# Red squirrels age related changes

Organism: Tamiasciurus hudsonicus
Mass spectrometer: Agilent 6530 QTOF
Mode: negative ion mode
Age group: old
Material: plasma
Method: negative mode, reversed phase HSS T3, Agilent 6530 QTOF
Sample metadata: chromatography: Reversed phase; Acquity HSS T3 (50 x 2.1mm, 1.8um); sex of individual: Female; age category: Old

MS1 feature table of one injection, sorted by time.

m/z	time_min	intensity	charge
708.399	22.24	2.1e3	1
737.440	22.24	2.1e3	1
128.950	22.24	1.8e3	-
748.405	22.24	1.7e3	1
347.257	22.24	1.6e3	-
389.162	22.25	5.8e3	-
319.261	22.25	4.6e3	-
381.260	22.25	4.2e3	-
806.448	22.25	2.8e3	1
163.897	22.25	2.7e3	-
119.908	22.25	2.2e3	-
658.342	22.25	1.8e3	-
792.434	22.25	1.6e3	1
752.402	22.25	1.6e3	1
136.892	22.25	1.5e3	-
758.417	22.25	1.4e3	1
319.160	22.25	1.3e3	-
796.431	22.25	1.3e3	-
615.390	22.26	6.7e3	1
919.472	22.26	4.1e3	1
700.399	22.26	4.0e3	1
680.380	22.26	3.5e3	-
385.237	22.26	2.9e3	-
681.386	22.26	2.8e3	1
668.378	22.26	2.6e3	-
399.233	22.26	2.4e3	-
279.165	22.26	2.3e3	-
750.420	22.26	2.1e3	1
275.170	22.26	1.9e3	-
98.939	22.26	1.4e3	-
734.408	22.26	1.3e3	-
822.441	22.26	1.3e3	-
684.372	22.27	4.8e3	-
650.367	22.27	3.0e3	-
854.475	22.27	2.0e3	-
690.388	22.27	2.0e3	1
686.370	22.27	1.9e3	-
630.319	22.27	1.4e3	-
810.443	22.27	1.3e3	1
215.032	22.27	1.3e3	-
706.390	22.27	1.3e3	-
726.407	22.27	1.2e3	-
722.393	22.27	2.4e3	1
426.172	22.27	2.3e3	-
502.292	22.27	2.2e3	-
738.424	22.27	2.1e3	1
665.391	22.27	1.8e3	-
577.375	22.28	7.9e3	1
612.262	22.28	5.5e3	1
487.295	22.28	4.9e3	1
598.292	22.28	4.2e3	-
676.311	22.28	4.1e3	-
614.345	22.28	4.0e3	-
629.518	22.28	1.6e3	1
461.326	22.28	1.3e3	1
626.278	22.29	7.0e3	1
792.574	22.29	4.7e3	1
542.541	22.29	2.1e3	-
343.082	22.31	5.7e3	1
271.227	22.32	7.5e3	1
761.358	22.32	6.8e3	-
389.270	22.32	4.3e3	-
659.417	22.32	1.7e3	-
255.232	22.32	1.4e3	-
947.608	22.33	6.4e3	1
744.357	22.33	6.2e3	1
327.254	22.33	5.6e3	1
501.321	22.33	3.1e3	-
820.550	22.34	7.6e3	1
645.491	22.34	7.6e3	1
621.392	22.34	7.5e3	1
295.227	22.34	4.9e3	-
568.351	22.34	4.5e3	-
719.393	22.34	2.6e3	-
683.359	22.34	2.1e3	-
345.211	22.34	1.9e3	-
395.194	22.34	1.4e3	-
844.548	22.35	4.5e3	1
973.624	22.35	3.2e3	1
357.162	22.35	2.0e3	-
703.341	22.35	1.6e3	-
472.156	22.35	1.5e3	-
997.626	22.35	1.4e3	-
634.350	22.36	3.5e3	-
924.594	22.36	2.8e3	1
656.376	22.36	2.7e3	1
907.541	22.36	2.6e3	-
399.130	22.36	1.9e3	-
909.546	22.36	1.7e3	1
866.530	22.36	1.4e3	-
600.310	22.36	1.3e3	-
580.319	22.37	7.5e3	1
502.297	22.37	6.6e3	-
325.274	22.37	4.8e3	1
658.340	22.37	3.6e3	-
598.293	22.37	2.7e3	-
428.131	22.37	2.0e3	-
628.339	22.37	1.7e3	-
447.132	22.37	1.7e3	-
678.369	22.37	1.6e3	-
738.388	22.37	4.3e3	1
460.285	22.37	3.0e3	-
380.131	22.37	2.7e3	-
597.488	22.37	2.0e3	-
694.394	22.37	1.9e3	-
583.477	22.37	1.6e3	-
313.271	22.37	1.5e3	-
946.559	22.37	1.5e3	-
906.546	22.37	1.3e3	-
682.350	22.38	2.8e3	-
134.892	22.38	2.5e3	-
409.305	22.38	2.4e3	-
323.257	22.38	2.2e3	-
578.345	22.38	2.1e3	-
599.320	22.38	2.0e3	-
710.390	22.38	2.0e3	-
890.533	22.38	1.8e3	-
748.413	22.38	1.8e3	1
134.865	22.38	1.7e3	-
808.465	22.38	1.5e3	-
782.444	22.38	1.4e3	1
119.907	22.38	1.4e3	-
704.394	22.38	1.3e3	-
305.179	22.39	6.6e3	-
144.923	22.39	6.3e3	-
604.321	22.39	5.2e3	-
620.358	22.39	2.9e3	-
764.434	22.39	2.8e3	1
712.400	22.39	2.7e3	1
718.397	22.39	2.0e3	-
716.398	22.39	2.0e3	-
163.897	22.39	1.7e3	-
754.409	22.39	1.4e3	-
726.418	22.40	7.7e3	1
307.189	22.40	7.0e3	-
368.132	22.40	4.7e3	-
690.399	22.40	4.2e3	1
706.395	22.40	4.0e3	1
550.352	22.40	3.9e3	-
241.216	22.40	3.2e3	-
571.476	22.40	2.7e3	1
585.491	22.40	2.6e3	1
451.308	22.40	2.5e3	-
339.127	22.40	2.2e3	-
433.296	22.40	1.8e3	-
412.162	22.40	1.7e3	-
583.335	22.40	1.6e3	-
441.282	22.40	1.3e3	-
889.554	22.40	1.3e3	-
110.976	22.40	1.3e3	-
760.548	22.41	2.9e3	-
864.566	22.41	2.3e3	-
387.135	22.41	2.3e3	-
544.321	22.41	2.0e3	-
650.368	22.41	1.9e3	-
703.342	22.41	1.6e3	-
838.481	22.41	1.3e3	-
638.280	22.42	4.5e3	1
842.522	22.42	3.5e3	-
491.355	22.42	1.5e3	-
465.309	22.42	2.8e3	-
528.303	22.42	2.2e3	-
714.503	22.42	1.4e3	-
652.296	22.43	6.6e3	1
463.300	22.43	3.4e3	-
570.347	22.43	1.4e3	-
399.275	22.44	4.4e3	-
421.201	22.44	2.2e3	-
635.344	22.45	7.5e3	-
385.239	22.45	5.7e3	1
425.327	22.45	3.8e3	1
445.297	22.45	1.6e3	-
321.237	22.46	7.4e3	-
546.284	22.46	4.8e3	1
173.928	22.46	2.6e3	-
489.310	22.46	2.6e3	1
633.400	22.46	1.2e3	-
702.330	22.47	4.4e3	1
624.310	22.47	4.2e3	-
365.233	22.47	2.8e3	-
129.936	22.47	2.1e3	-
163.898	22.47	1.7e3	-
312.252	22.47	1.4e3	-
710.404	22.47	1.4e3	-
339.215	22.47	5.7e3	-
592.361	22.47	5.4e3	1
686.384	22.47	3.9e3	-
682.393	22.47	3.0e3	1
174.955	22.47	1.9e3	-
708.411	22.47	1.6e3	-
735.417	22.47	1.3e3	-
838.470	22.47	1.3e3	-
666.396	22.48	7.0e3	1
251.202	22.48	4.1e3	-
431.315	22.48	3.1e3	-
688.392	22.48	2.7e3	1
812.460	22.48	2.2e3	-
870.509	22.48	2.1e3	1
457.284	22.48	2.0e3	-
851.467	22.48	1.3e3	-
132.940	22.48	1.3e3	-
650.400	22.49	6.0e3	1
748.545	22.49	4.9e3	1
796.461	22.49	2.9e3	-
788.444	22.49	2.7e3	1
608.348	22.49	2.7e3	1
328.137	22.49	2.7e3	-
357.144	22.49	2.6e3	-
852.487	22.49	2.5e3	1
764.428	22.49	2.5e3	1
932.528	22.49	2.1e3	-
742.415	22.49	2.0e3	-
850.496	22.49	1.6e3	-
656.380	22.49	1.5e3	-
347.110	22.49	1.4e3	-
893.532	22.49	1.4e3	-
677.394	22.49	1.3e3	-
538.334	22.50	8.0e3	1
524.336	22.50	7.4e3	1
477.392	22.50	7.4e3	-
582.359	22.50	7.1e3	1
356.131	22.50	5.8e3	-
752.436	22.50	4.9e3	1
379.273	22.50	4.5e3	-
750.454	22.50	4.3e3	1
559.329	22.50	4.1e3	-
346.101	22.50	4.1e3	-
739.535	22.50	3.8e3	-
363.176	22.50	2.9e3	-
727.408	22.50	2.9e3	-
285.162	22.50	2.9e3	-
741.530	22.50	2.3e3	1
596.338	22.50	2.1e3	-
606.339	22.50	2.0e3	-
179.056	22.50	1.9e3	-
884.515	22.50	1.8e3	-
778.435	22.50	1.8e3	-
455.408	22.50	1.8e3	-
348.101	22.50	1.7e3	-
786.438	22.50	1.6e3	-
342.152	22.50	1.5e3	-
431.174	22.50	1.4e3	-
344.280	22.50	1.4e3	-
695.395	22.50	1.3e3	-
597.349	22.50	1.2e3	-
573.492	22.51	7.1e3	1
559.476	22.51	5.9e3	1
400.157	22.51	4.5e3	1
375.133	22.51	4.4e3	-
353.200	22.51	3.0e3	-
866.504	22.51	2.4e3	-
872.523	22.51	2.1e3	-
414.140	22.51	1.9e3	-
377.131	22.51	1.7e3	-
675.404	22.51	1.5e3	-
581.478	22.52	6.4e3	1
710.424	22.52	5.8e3	1
439.341	22.52	3.3e3	1
741.406	22.52	2.3e3	-
413.254	22.52	2.0e3	-
772.443	22.52	1.4e3	-
770.428	22.52	1.4e3	-
355.286	22.52	1.3e3	-
703.441	22.52	4.8e3	-
494.326	22.52	3.3e3	-
612.308	22.52	2.9e3	-
640.295	22.52	2.9e3	1
820.489	22.52	2.3e3	-
678.398	22.52	1.4e3	-
614.319	22.52	1.3e3	-
725.440	22.52	1.2e3	-
668.381	22.53	6.8e3	1
836.484	22.53	2.2e3	1
762.446	22.53	1.7e3	-
413.331	22.53	1.3e3	-
367.245	22.54	6.4e3	-
381.260	22.54	5.5e3	1
369.235	22.54	2.9e3	-
924.537	22.54	2.4e3	1
134.864	22.54	1.6e3	-
632.373	22.54	1.5e3	-
929.534	22.54	1.5e3	-
954.541	22.54	1.5e3	-
868.508	22.54	1.3e3	-
922.532	22.55	5.5e3	-
516.322	22.55	3.8e3	1
327.261	22.55	3.6e3	-
912.518	22.55	2.1e3	-
824.465	22.55	2.0e3	-
325.274	22.55	1.8e3	-
786.556	22.55	1.8e3	-
303.232	22.55	1.7e3	-
854.483	22.55	1.6e3	-
953.540	22.55	1.3e3	-
848.473	22.55	1.2e3	-
582.334	22.56	6.9e3	1
684.405	22.56	5.3e3	1
888.532	22.56	5.2e3	-
734.421	22.56	3.8e3	1
756.432	22.56	3.3e3	1
766.449	22.56	2.8e3	1
748.435	22.56	2.7e3	-
776.441	22.56	2.5e3	1
864.528	22.56	2.2e3	-
758.414	22.56	2.1e3	-
449.321	22.56	2.1e3	1
810.468	22.56	2.0e3	1
838.482	22.56	1.6e3	-
800.451	22.56	1.4e3	-
857.509	22.56	1.3e3	-
844.482	22.56	1.3e3	-
406.146	22.57	5.0e3	-
702.406	22.57	4.4e3	1
504.308	22.57	4.1e3	1
778.450	22.57	3.8e3	1
733.418	22.57	3.7e3	-
337.157	22.57	3.7e3	-
438.301	22.57	3.5e3	-
824.575	22.57	3.0e3	-
780.436	22.57	2.9e3	1
413.189	22.57	2.7e3	1
746.426	22.57	2.5e3	-
700.402	22.57	1.9e3	-
840.483	22.57	1.9e3	-
662.383	22.57	1.3e3	-
674.391	22.57	1.3e3	-
377.143	22.57	6.8e3	-
890.543	22.57	5.9e3	-
450.172	22.57	5.8e3	1
770.443	22.57	5.7e3	-
816.464	22.57	5.6e3	1
657.372	22.57	5.5e3	1
730.418	22.57	4.3e3	1
808.457	22.57	4.0e3	1
425.149	22.57	3.9e3	-
834.477	22.57	3.7e3	-
335.177	22.57	3.0e3	-
794.451	22.57	2.9e3	1
396.117	22.57	2.5e3	1
464.153	22.57	2.5e3	-
652.382	22.57	2.3e3	-
802.454	22.57	2.3e3	1
894.519	22.57	2.1e3	1
782.448	22.57	2.1e3	1
772.450	22.57	2.0e3	-
645.401	22.57	1.8e3	-
762.438	22.57	1.8e3	1
946.532	22.57	1.5e3	-
415.121	22.57	1.5e3	-
972.625	22.57	1.4e3	-
465.156	22.57	1.4e3	-
856.488	22.57	1.4e3	-
487.312	22.57	1.3e3	-
826.472	22.58	5.4e3	1
638.367	22.58	5.3e3	1
265.217	22.58	5.2e3	1
892.555	22.58	4.3e3	1
891.564	22.58	4.3e3	-
932.537	22.58	2.7e3	1
728.411	22.58	2.5e3	-
709.417	22.58	2.2e3	-
878.546	22.58	1.9e3	-
650.373	22.58	1.7e3	-
338.270	22.58	1.7e3	-
786.454	22.58	1.7e3	-
666.405	22.58	1.6e3	-
918.528	22.58	1.5e3	1
738.426	22.59	5.3e3	-
804.468	22.59	2.8e3	1
868.553	22.59	2.2e3	-
550.350	22.59	1.7e3	-
626.328	22.60	2.6e3	-
909.550	22.60	2.1e3	-
467.337	22.60	1.3e3	-
985.653	22.60	1.3e3	-
297.244	22.61	7.9e3	1
876.554	22.61	6.9e3	1
580.361	22.61	6.1e3	1
820.486	22.61	5.3e3	-
451.339	22.61	3.6e3	1
654.312	22.61	3.5e3	-
818.473	22.61	3.3e3	-
508.341	22.61	3.1e3	-
571.363	22.61	2.7e3	-
614.363	22.61	2.2e3	-
640.295	22.61	2.2e3	-
784.447	22.61	2.1e3	-
620.390	22.61	2.0e3	-
365.231	22.61	1.3e3	-
759.399	22.62	6.1e3	-
784.457	22.62	1.8e3	-
383.162	22.62	1.7e3	-
370.292	22.62	1.6e3	-
694.421	22.62	7.6e3	1
590.364	22.62	6.9e3	1
353.146	22.62	6.8e3	-
609.368	22.62	6.5e3	1
728.436	22.62	5.5e3	-
708.413	22.62	5.4e3	-
738.440	22.62	4.2e3	-
